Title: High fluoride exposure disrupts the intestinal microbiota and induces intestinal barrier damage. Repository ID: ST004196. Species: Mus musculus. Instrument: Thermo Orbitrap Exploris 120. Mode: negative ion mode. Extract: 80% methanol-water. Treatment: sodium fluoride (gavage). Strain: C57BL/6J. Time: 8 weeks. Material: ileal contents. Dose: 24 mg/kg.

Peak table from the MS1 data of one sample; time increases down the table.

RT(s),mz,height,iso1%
34,798.337,3.8e5,-
34,722.362,3.8e5,-
34,433.021,3.8e5,-
34,779.897,3.8e5,-
35,309.079,3.0e6,-
35,358.023,2.7e6,12
35,824.805,2.7e6,19
35,876.819,2.7e6,17
35,426.011,2.3e6,11
35,493.999,2.0e6,-
35,513.041,1.7e6,-
35,892.792,1.6e6,-
35,561.986,1.6e6,-
35,581.028,1.5e6,-
35,706.851,1.5e6,25
35,732.858,1.4e6,-
35,944.807,1.4e6,36
35,698.864,1.4e6,-
35,649.015,1.4e6,-
35,774.838,1.3e6,33
35,598.851,1.3e6,-
35,664.870,1.2e6,-
35,960.779,1.1e6,-
35,782.825,1.1e6,-
35,630.874,1.0e6,-
35,713.934,1.0e6,-
35,680.844,9.7e5,-
35,704.970,9.6e5,-
35,638.864,9.6e5,-
35,732.976,9.3e5,-
35,577.960,9.0e5,-
35,714.839,8.9e5,56
35,816.819,8.8e5,-
35,441.985,8.6e5,-
35,850.812,8.4e5,-
35,840.944,8.4e5,-
35,664.989,8.2e5,-
35,393.039,8.0e5,-
35,312.018,7.4e5,-
35,772.957,7.3e5,-
35,800.845,7.0e5,-
35,849.907,5.9e5,-
35,899.818,5.5e5,-
35,784.990,5.4e5,-
35,908.932,5.3e5,-
35,800.964,5.0e5,-
35,788.930,4.9e5,-
35,833.933,4.8e5,-
35,703.841,4.8e5,-
35,753.393,4.7e5,-
35,395.979,4.5e5,-
35,622.890,4.3e5,-
35,646.850,4.0e5,-
35,682.814,3.9e5,-
35,824.889,3.8e5,-
35,749.832,3.7e5,-
35,680.963,3.6e5,-
35,128.959,3.3e6,-
35,416.882,3.0e6,-
35,377.066,2.8e6,11
35,290.036,2.7e6,-
35,173.104,2.4e6,-
35,445.053,2.3e6,14
35,348.895,2.1e6,-
35,636.819,1.3e6,-
35,772.792,1.3e6,-
35,704.806,1.2e6,-
35,597.002,1.2e6,-
35,645.947,1.2e6,-
35,529.014,1.1e6,-
35,509.973,1.1e6,-
35,840.777,1.0e6,-
35,461.027,9.7e5,-
35,486.868,9.4e5,-
35,568.831,8.5e5,-
35,196.947,8.5e5,-
35,622.844,8.5e5,-
35,373.997,7.3e5,-
35,244.031,6.8e5,-
35,280.908,6.1e5,-
35,500.843,5.8e5,-
35,325.052,5.2e5,-
35,324.117,4.5e5,-
35,443.972,1.8e6,-
35,418.881,5.1e5,-
35,679.882,4.9e5,-
36,375.984,3.1e6,-
36,349.023,2.8e6,-
36,617.154,2.7e6,27
36,335.008,2.5e6,-
36,240.010,2.4e6,-
36,267.021,2.3e6,-
36,402.995,2.3e6,-
36,417.011,1.8e6,-
36,523.088,1.4e6,-
36,685.141,1.1e6,-
36,941.258,6.0e5,-
36,915.182,6.0e5,-
36,591.075,4.8e5,-
36,281.036,3.2e6,-
